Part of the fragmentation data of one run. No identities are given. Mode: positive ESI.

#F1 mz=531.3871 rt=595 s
123.040: 4%
123.081: 1%
137.057: 2%
179.068: 2%
179.094: 1%
181.083: 2%
193.085: 1%
194.070: 2%
195.100: 1%
197.078: 1%
198.082: 1%
209.080: 2%
223.090: 1%
235.131: 1%
237.111: 2%
251.127: 1%
253.144: 1%
255.119: 2%
263.164: 1%
265.102: 1%
271.118: 1%
277.145: 1%
283.113: 1%
285.134: 1%
293.131: 2%
349.209: 1%
375.254: 1%
431.348: 1%
473.398: 2%
528.391: 1%
529.316: 1%
529.380: 2%
529.422: 5%
531.387: 100%

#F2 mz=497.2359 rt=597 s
98.058: 7%
123.041: 27%
139.075: 6%
153.053: 6%
163.075: 11%
164.080: 7%
166.052: 7%
179.066: 11%
181.085: 23%
193.083: 10%
195.101: 11%
197.076: 8%
209.075: 7%
221.114: 6%
223.091: 8%
225.075: 8%
237.108: 15%
249.099: 6%
251.125: 12%
253.108: 11%
267.122: 10%
293.138: 6%
295.114: 8%
295.152: 12%
307.151: 8%
311.146: 7%
365.189: 8%
438.335: 21%
456.341: 100%
457.345: 13%
482.361: 9%
494.246: 6%
494.563: 17%
495.256: 8%
495.312: 6%
495.572: 14%

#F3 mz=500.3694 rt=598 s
121.061: 5%
123.042: 10%
137.059: 5%
138.063: 3%
144.065: 7%
149.025: 8%
166.053: 21%
177.090: 5%
179.070: 4%
181.084: 10%
193.086: 5%
195.098: 6%
211.096: 4%
223.095: 6%
235.133: 6%
237.112: 5%
253.107: 6%
253.139: 4%
255.121: 3%
267.121: 3%
283.114: 4%
295.152: 6%
311.145: 4%
325.171: 3%
369.193: 3%
392.383: 3%
438.340: 18%
438.395: 45%
439.335: 7%
439.399: 10%
456.342: 100%
457.348: 42%
458.344: 6%
482.357: 9%
483.374: 3%
500.367: 91%

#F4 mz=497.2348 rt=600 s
121.062: 50%
123.042: 100%
125.020: 20%
137.055: 29%
144.066: 30%
165.052: 29%
177.086: 26%
179.070: 36%
179.105: 28%
181.083: 63%
193.082: 25%
195.100: 28%
197.084: 19%
207.099: 20%
209.080: 46%
223.096: 37%
235.126: 20%
237.111: 86%
249.111: 19%
251.124: 39%
253.104: 31%
267.121: 26%
277.142: 19%
295.125: 29%
309.130: 30%
311.144: 20%
325.166: 24%
365.163: 19%
369.187: 41%
456.346: 86%
482.356: 42%
494.258: 21%
494.571: 71%
495.254: 65%
495.568: 20%
497.235: 22%

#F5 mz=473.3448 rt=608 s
121.063: 2%
123.041: 4%
177.089: 2%
179.105: 2%
181.081: 3%
193.080: 2%
197.081: 3%
209.078: 2%
223.088: 2%
249.106: 2%
255.118: 2%
305.163: 2%
470.404: 6%
471.333: 4%
473.345: 100%

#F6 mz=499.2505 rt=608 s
123.041: 78%
123.077: 16%
124.043: 19%
125.021: 16%
137.056: 34%
144.067: 25%
163.072: 25%
165.052: 36%
166.053: 23%
167.065: 26%
177.086: 30%
179.072: 34%
181.083: 55%
183.065: 17%
193.082: 37%
195.097: 49%
197.078: 30%
209.075: 34%
221.081: 24%
221.114: 23%
223.094: 36%
235.134: 19%
237.111: 62%
238.113: 18%
251.125: 25%
255.117: 39%
267.120: 25%
279.117: 19%
295.153: 44%
307.153: 24%
309.166: 25%
367.172: 21%
438.397: 100%
439.399: 24%
497.238: 50%
497.379: 51%

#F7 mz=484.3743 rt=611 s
97.065: 2%
123.041: 5%
130.051: 4%
130.086: 2%
137.058: 1%
138.063: 2%
164.080: 1%
165.084: 1%
177.087: 2%
179.068: 2%
179.104: 2%
181.083: 4%
193.083: 3%
195.098: 2%
197.078: 3%
207.100: 1%
209.080: 4%
209.113: 2%
211.095: 2%
219.100: 1%
221.112: 2%
223.091: 3%
235.130: 3%
237.115: 3%
239.088: 2%
251.126: 2%
267.125: 1%
293.132: 2%
295.110: 2%
295.152: 3%
437.362: 1%
484.373: 100%

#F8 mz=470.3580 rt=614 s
115.086: 2%
121.061: 4%
123.042: 12%
125.024: 2%
137.057: 2%
153.051: 2%
165.052: 2%
181.083: 7%
195.060: 2%
195.097: 3%
197.077: 2%
209.079: 8%
221.117: 3%
223.098: 2%
237.115: 7%
251.093: 3%
251.124: 3%
253.105: 3%
253.144: 2%
267.119: 3%
281.136: 4%
295.154: 4%
307.151: 4%
341.160: 3%
467.262: 3%
468.264: 2%
470.357: 100%

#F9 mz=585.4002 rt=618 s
123.041: 3%
137.059: 1%
164.081: 1%
165.049: 1%
165.091: 1%
167.069: 1%
177.090: 1%
181.086: 1%
183.065: 1%
193.082: 1%
195.066: 1%
195.100: 2%
197.081: 1%
209.078: 1%
221.115: 2%
223.098: 1%
232.035: 1%
235.125: 1%
237.110: 1%
271.117: 1%
279.118: 1%
281.132: 1%
283.119: 1%
293.177: 1%
295.155: 2%
309.131: 1%
311.148: 1%
323.143: 1%
325.131: 1%
329.158: 1%
337.157: 1%
341.156: 1%
583.285: 1%
583.354: 1%
583.467: 1%
585.401: 100%

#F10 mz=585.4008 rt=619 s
123.042: 9%
137.059: 4%
163.070: 2%
177.087: 3%
179.070: 2%
181.080: 6%
193.084: 3%
195.098: 3%
197.078: 5%
207.099: 3%
207.130: 3%
209.078: 6%
221.118: 3%
223.096: 4%
235.132: 2%
237.106: 4%
239.080: 2%
253.144: 2%
255.120: 2%
265.108: 2%
267.119: 3%
271.115: 2%
295.147: 2%
309.132: 3%
313.166: 3%
323.147: 2%
329.159: 4%
341.156: 5%
393.191: 2%
529.460: 2%
530.360: 8%
531.372: 5%
583.276: 3%
583.319: 4%
583.479: 7%
585.400: 100%

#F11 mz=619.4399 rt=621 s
123.041: 2%
128.071: 2%
165.091: 1%
179.072: 2%
179.107: 1%
195.106: 1%
197.114: 1%
209.079: 2%
223.095: 1%
237.106: 2%
237.164: 2%
255.122: 2%
263.129: 2%
265.110: 1%
281.138: 1%
305.136: 1%
307.154: 2%
313.165: 1%
338.341: 1%
339.156: 1%
355.366: 2%
393.972: 2%
413.969: 2%
455.988: 2%
475.994: 2%
531.369: 1%
540.005: 6%
558.021: 2%
573.497: 2%
574.506: 2%
616.512: 2%
617.340: 1%
617.443: 3%
617.487: 3%
617.536: 4%
619.439: 100%

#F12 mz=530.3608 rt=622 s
92.976: 1%
121.061: 1%
122.068: 1%
123.043: 3%
123.078: 1%
137.057: 2%
165.050: 1%
181.083: 1%
182.086: 1%
183.062: 1%
193.082: 1%
195.100: 2%
197.079: 2%
209.077: 3%
211.091: 2%
213.109: 1%
223.128: 1%
235.123: 1%
237.110: 1%
239.091: 1%
253.105: 1%
255.120: 1%
267.119: 2%
287.156: 1%
309.170: 1%
349.184: 1%
473.328: 1%
474.400: 1%
527.446: 3%
528.449: 2%
530.361: 100%

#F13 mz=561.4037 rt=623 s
95.085: 2%
109.101: 2%
123.042: 2%
149.005: 3%
150.007: 1%
166.034: 3%
179.107: 1%
180.047: 3%
183.062: 2%
195.102: 2%
208.043: 94%
209.045: 9%
210.041: 4%
225.070: 100%
226.073: 12%
227.068: 5%
501.388: 1%
559.305: 1%
559.403: 2%
559.426: 3%
559.478: 5%
561.398: 56%

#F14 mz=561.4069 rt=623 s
95.085: 1%
97.102: 2%
109.101: 2%
123.042: 3%
149.006: 4%
153.054: 1%
166.029: 2%
179.040: 1%
180.047: 2%
181.085: 1%
183.059: 1%
197.079: 2%
208.043: 98%
209.045: 11%
209.079: 2%
210.040: 4%
211.050: 1%
225.069: 100%
226.073: 12%
227.067: 7%
255.117: 1%
323.148: 1%
558.494: 2%
559.331: 1%
559.382: 3%
559.432: 3%
559.479: 5%
561.399: 53%

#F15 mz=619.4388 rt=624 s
121.060: 1%
123.042: 5%
123.118: 2%
173.094: 2%
181.084: 2%
183.063: 1%
191.069: 1%
193.081: 3%
195.102: 2%
197.077: 2%
209.078: 3%
225.070: 2%
237.106: 4%
251.126: 1%
307.156: 1%
323.147: 2%
325.165: 1%
329.151: 2%
331.957: 2%
337.163: 1%
349.239: 1%
355.366: 3%
391.176: 1%
393.971: 3%
445.265: 1%
457.985: 2%
461.360: 1%
477.989: 3%
540.005: 8%
558.022: 2%
562.402: 1%
616.535: 2%
617.317: 2%
617.412: 3%
617.474: 3%
619.439: 100%

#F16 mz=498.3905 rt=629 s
121.060: 1%
123.042: 2%
123.080: 1%
125.017: 1%
137.058: 1%
142.050: 1%
153.053: 1%
162.052: 1%
179.104: 1%
181.083: 2%
193.081: 1%
195.097: 1%
197.078: 1%
207.099: 1%
209.079: 2%
211.094: 1%
219.101: 1%
221.113: 1%
235.131: 1%
237.109: 2%
238.117: 1%
251.088: 1%
251.125: 1%
253.105: 1%
255.121: 1%
267.121: 1%
281.131: 1%
293.131: 1%
293.176: 1%
295.155: 1%
297.128: 1%
309.170: 1%
325.167: 1%
351.178: 1%
495.255: 1%
498.390: 100%

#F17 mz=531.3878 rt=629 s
123.042: 3%
137.057: 2%
139.074: 1%
163.076: 1%
165.051: 1%
165.086: 1%
180.078: 1%
181.086: 1%
183.066: 1%
195.101: 1%
197.078: 2%
209.078: 1%
211.094: 2%
219.140: 1%
223.098: 1%
237.109: 1%
239.121: 1%
251.088: 1%
251.124: 1%
255.122: 1%
265.111: 1%
267.123: 1%
271.120: 1%
277.147: 1%
293.139: 1%
307.187: 1%
471.345: 1%
529.273: 1%
529.374: 3%
529.461: 15%
531.387: 100%

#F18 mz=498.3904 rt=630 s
120.081: 3%
123.041: 3%
137.057: 2%
163.072: 1%
165.052: 1%
166.084: 1%
179.069: 1%
179.106: 1%
181.083: 2%
183.061: 1%
193.083: 1%
195.095: 1%
197.078: 2%
209.079: 1%
211.095: 1%
221.078: 1%
235.135: 1%
237.112: 2%
249.146: 1%
251.093: 1%
251.126: 1%
253.108: 1%
253.141: 1%
255.122: 1%
265.144: 1%
283.107: 1%
293.173: 1%
295.155: 1%
309.168: 1%
311.151: 1%
367.173: 1%
369.188: 1%
439.220: 1%
496.377: 5%
496.411: 5%
498.390: 100%

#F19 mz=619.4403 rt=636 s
123.039: 1%
153.049: 1%
164.082: 1%
179.067: 2%
181.084: 2%
183.058: 1%
197.078: 1%
209.079: 1%
237.105: 1%
311.146: 1%
329.153: 1%
331.956: 1%
349.163: 1%
349.257: 1%
351.182: 2%
375.221: 1%
393.976: 2%
435.237: 1%
445.323: 1%
459.387: 1%
475.983: 1%
477.984: 2%
496.372: 1%
540.000: 3%
557.492: 1%
558.021: 2%
616.469: 1%
616.535: 1%
617.326: 3%
617.415: 2%
617.457: 2%
617.521: 2%
619.439: 100%

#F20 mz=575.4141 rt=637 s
121.101: 1%
123.041: 3%
137.058: 1%
181.084: 1%
183.066: 1%
193.081: 1%
195.101: 2%
197.078: 1%
207.095: 1%
237.111: 1%
251.123: 1%
255.116: 1%
271.120: 1%
307.146: 1%
329.153: 1%
335.183: 1%
349.159: 1%
512.406: 7%
513.411: 1%
518.378: 1%
572.475: 1%
573.292: 1%
573.404: 2%
573.479: 3%
575.413: 100%

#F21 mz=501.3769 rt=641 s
103.055: 2%
120.080: 38%
121.061: 2%
121.083: 3%
123.041: 5%
131.050: 3%
149.059: 2%
166.086: 28%
167.090: 1%
179.069: 3%
179.101: 3%
181.084: 5%
183.061: 2%
193.085: 2%
195.099: 3%
197.080: 2%
209.078: 1%
211.095: 2%
223.096: 2%
237.109: 2%
237.136: 1%
251.126: 1%
253.100: 1%
311.114: 1%
371.207: 1%
498.385: 5%
499.255: 2%
499.296: 2%
499.326: 2%
499.390: 5%
501.377: 100%

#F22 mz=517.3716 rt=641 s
121.062: 1%
123.041: 6%
136.073: 3%
137.056: 3%
155.066: 1%
165.053: 3%
179.069: 2%
179.102: 2%
181.084: 3%
182.085: 2%
193.083: 2%
195.096: 2%
197.078: 1%
209.109: 1%
223.094: 2%
237.112: 4%
239.087: 2%
249.182: 1%
255.120: 2%
267.122: 2%
277.139: 1%
295.160: 1%
309.165: 1%
329.163: 2%
349.169: 1%
456.350: 2%
457.290: 1%
459.343: 2%
514.414: 2%
515.249: 2%
515.291: 2%
515.357: 4%
515.444: 6%
517.371: 100%

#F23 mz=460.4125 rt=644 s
123.041: 20%
137.056: 9%
165.054: 7%
193.085: 9%
197.081: 10%
247.133: 4%
251.126: 4%
255.122: 6%
271.165: 4%
349.165: 4%
457.350: 100%
458.353: 75%
460.414: 51%

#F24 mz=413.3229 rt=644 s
123.041: 4%
137.056: 2%
179.068: 2%
195.096: 2%
209.077: 6%
221.116: 2%
223.093: 3%
267.118: 2%
269.136: 2%
281.134: 2%
411.198: 3%
411.304: 2%
413.324: 100%

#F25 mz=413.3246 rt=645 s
123.041: 5%
125.021: 2%
137.059: 2%
193.084: 2%
197.079: 2%
209.079: 10%
223.098: 5%
237.110: 3%
251.089: 2%
255.118: 2%
267.120: 3%
283.117: 2%
341.163: 2%
411.211: 3%
411.274: 2%
413.323: 100%

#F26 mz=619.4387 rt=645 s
123.041: 2%
124.048: 1%
137.056: 1%
151.074: 1%
165.057: 1%
179.067: 2%
181.086: 1%
197.077: 1%
209.077: 1%
221.079: 1%
221.113: 1%
223.092: 1%
235.131: 1%
237.111: 2%
251.121: 1%
255.122: 2%
277.104: 1%
291.116: 1%
293.173: 1%
307.113: 1%
311.153: 1%
319.149: 1%
329.156: 1%
338.346: 1%
341.162: 1%
445.363: 1%
475.992: 2%
540.009: 2%
616.328: 1%
616.444: 1%
616.491: 2%
616.530: 2%
617.363: 2%
617.423: 4%
617.531: 2%
619.441: 100%

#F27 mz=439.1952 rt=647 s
121.063: 48%
123.042: 79%
137.057: 66%
165.052: 48%
177.087: 59%
179.067: 51%
179.101: 25%
181.081: 67%
183.062: 28%
193.083: 79%
195.099: 71%
197.079: 34%
209.080: 100%
219.101: 30%
223.094: 33%
235.097: 25%
235.133: 59%
237.111: 97%
251.091: 62%
251.125: 49%
253.106: 66%
253.137: 32%
267.119: 28%
279.121: 33%
291.118: 27%
291.193: 56%
293.135: 26%
309.134: 68%
309.173: 34%
349.201: 26%
365.154: 28%
367.171: 26%
379.274: 32%
381.189: 30%
437.238: 57%
439.195: 35%

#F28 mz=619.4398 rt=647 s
123.043: 3%
132.988: 2%
165.054: 1%
193.086: 1%
195.097: 2%
197.078: 2%
209.077: 1%
211.095: 2%
233.114: 2%
237.113: 3%
255.113: 1%
277.106: 2%
279.154: 1%
295.158: 1%
299.146: 1%
305.172: 1%
307.162: 1%
311.143: 1%
313.166: 2%
325.160: 1%
329.158: 3%
351.962: 1%
385.179: 1%
475.993: 1%
477.988: 2%
540.007: 5%
558.023: 1%
558.499: 1%
559.474: 1%
616.491: 2%
616.540: 4%
617.336: 1%
617.372: 2%
617.430: 4%
617.555: 2%
619.440: 100%

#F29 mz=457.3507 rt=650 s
121.061: 2%
123.042: 8%
137.057: 3%
151.082: 1%
153.054: 2%
181.082: 8%
182.093: 1%
183.068: 2%
193.083: 2%
197.076: 3%
209.079: 4%
221.110: 1%
223.094: 2%
237.108: 3%
237.148: 2%
238.115: 1%
251.088: 1%
251.122: 1%
253.142: 1%
255.119: 2%
261.134: 2%
267.117: 2%
269.139: 1%
295.150: 2%
307.153: 1%
325.151: 1%
327.164: 1%
455.231: 2%
455.328: 2%
457.350: 100%

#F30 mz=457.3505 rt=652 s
118.086: 1%
121.061: 2%
123.042: 4%
124.051: 1%
137.053: 2%
138.068: 2%
151.074: 2%
163.073: 2%
165.052: 2%
179.069: 2%
181.086: 7%
183.065: 3%
191.069: 2%
193.083: 2%
195.100: 1%
197.079: 4%
207.105: 1%
209.078: 3%
211.095: 1%
223.094: 1%
235.128: 1%
237.115: 2%
239.089: 2%
251.126: 2%
255.114: 2%
261.136: 2%
265.151: 1%
267.125: 3%
311.141: 2%
327.137: 1%
369.189: 1%
383.172: 1%
455.200: 1%
455.231: 2%
455.335: 2%
457.351: 100%

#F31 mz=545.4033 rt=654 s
90.977: 1%
123.043: 5%
137.057: 1%
178.097: 1%
179.069: 2%
179.106: 1%
181.083: 4%
191.071: 1%
195.100: 1%
197.079: 2%
209.078: 3%
211.095: 2%
223.092: 2%
237.111: 2%
251.091: 1%
253.145: 2%
255.119: 1%
265.104: 1%
267.126: 1%
277.134: 1%
277.174: 1%
279.156: 1%
291.157: 2%
295.117: 1%
295.154: 2%
307.147: 1%
311.147: 2%
321.128: 1%
325.172: 1%
349.199: 1%
487.372: 1%
543.258: 1%
543.391: 3%
543.437: 3%
543.478: 4%
545.404: 100%

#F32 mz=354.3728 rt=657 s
88.075: 3%
102.091: 4%
114.089: 1%
116.104: 2%
137.056: 1%
163.073: 2%
164.081: 1%
180.072: 1%
181.084: 3%
182.086: 1%
193.084: 1%
195.096: 1%
209.079: 2%
209.110: 1%
221.113: 2%
223.094: 2%
237.110: 3%
295.152: 3%
354.372: 100%

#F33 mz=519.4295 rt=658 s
517.372: 21%
519.430: 100%

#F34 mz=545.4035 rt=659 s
123.041: 4%
137.057: 2%
144.082: 4%
164.083: 1%
179.066: 2%
179.102: 1%
181.084: 1%
193.081: 1%
197.081: 1%
198.081: 1%
207.103: 1%
209.080: 2%
221.079: 1%
223.097: 1%
225.077: 1%
267.120: 2%
283.117: 2%
295.150: 1%
297.129: 1%
333.204: 1%
543.274: 1%
543.309: 2%
543.412: 3%
545.402: 100%

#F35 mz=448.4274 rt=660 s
95.061: 71%
112.087: 85%
113.088: 7%
116.072: 8%
119.010: 4%
121.061: 4%
123.040: 5%
137.056: 4%
177.092: 4%
181.083: 6%
194.010: 4%
207.096: 5%
209.077: 6%
219.104: 4%
223.093: 7%
235.133: 6%
237.107: 5%
249.186: 4%
303.186: 4%
389.188: 4%
389.231: 7%
391.204: 11%
445.341: 16%
446.323: 6%
448.427: 100%

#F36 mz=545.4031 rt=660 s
121.065: 2%
123.041: 3%
137.059: 1%
144.079: 3%
159.092: 1%
165.052: 2%
177.090: 1%
181.082: 4%
197.080: 2%
205.049: 1%
237.110: 3%
239.124: 1%
249.112: 2%
253.105: 2%
255.117: 2%
267.127: 2%
269.136: 1%
283.118: 1%
305.173: 1%
341.156: 1%
353.192: 1%
487.295: 1%
543.289: 2%
543.390: 5%
543.452: 2%
545.405: 100%

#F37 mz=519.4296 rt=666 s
123.041: 3%
137.057: 1%
179.070: 2%
181.081: 1%
183.065: 1%
191.070: 2%
193.086: 2%
209.084: 2%
221.115: 1%
223.096: 1%
237.107: 3%
247.094: 1%
251.127: 2%
256.119: 1%
293.142: 1%
295.151: 1%
307.156: 1%
329.164: 1%
347.187: 1%
351.151: 1%
430.341: 1%
484.367: 1%
517.247: 2%
517.308: 5%
517.372: 100%
519.432: 52%

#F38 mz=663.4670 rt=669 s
123.042: 4%
137.057: 4%
179.069: 2%
179.102: 2%
181.085: 2%
183.064: 1%
193.085: 2%
195.096: 3%
197.079: 1%
209.079: 4%
211.093: 1%
231.063: 2%
237.109: 3%
251.088: 2%
253.155: 1%
269.139: 2%
271.122: 1%
277.149: 2%
293.103: 1%
293.136: 1%
295.111: 1%
319.153: 3%
323.144: 4%
325.159: 1%
329.161: 3%
337.159: 1%
363.174: 1%
379.169: 1%
496.377: 1%
605.420: 1%
660.459: 1%
661.305: 3%
661.441: 5%
663.466: 100%

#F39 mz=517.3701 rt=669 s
123.041: 4%
132.986: 2%
137.056: 5%
165.054: 1%
179.067: 2%
179.103: 1%
181.081: 3%
193.082: 1%
195.102: 1%
197.079: 2%
223.095: 2%
235.132: 1%
237.109: 3%
251.121: 2%
253.142: 1%
255.122: 2%
271.120: 1%
293.134: 1%
295.151: 2%
333.239: 1%
349.163: 1%
385.189: 2%
431.363: 1%
459.349: 1%
515.263: 1%
515.350: 4%
515.443: 3%
517.370: 100%

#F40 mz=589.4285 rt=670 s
123.039: 3%
137.055: 2%
139.041: 2%
177.085: 1%
181.078: 1%
191.070: 2%
193.083: 2%
195.100: 1%
209.077: 2%
221.117: 1%
237.111: 3%
238.117: 2%
239.090: 1%
251.124: 3%
253.103: 3%
253.139: 3%
255.115: 4%
267.127: 2%
279.161: 2%
291.227: 1%
301.178: 1%
307.152: 2%
325.165: 2%
327.143: 1%
329.158: 5%
339.147: 2%
341.156: 2%
349.274: 2%
487.416: 1%
519.433: 3%
586.403: 2%
586.520: 1%
587.297: 1%
587.407: 4%
587.509: 3%
589.427: 100%

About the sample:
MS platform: maXis
Study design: Crude synthetic mixtures of N-acyl amides, made with fatty acids of different chain lengths and unsaturation, were analysed by LC-MS/MS. The spectra serve as reference standards for reverse metabolomics searches of public datasets. There is no biological comparison.
This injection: method: LC-MS/MS positive mode, maXis Q-ToF; run type: standard; material: synthetic N-acyl amide mixture from C23:0 fatty acid
Project: Synthetic mixtures of acyl amides
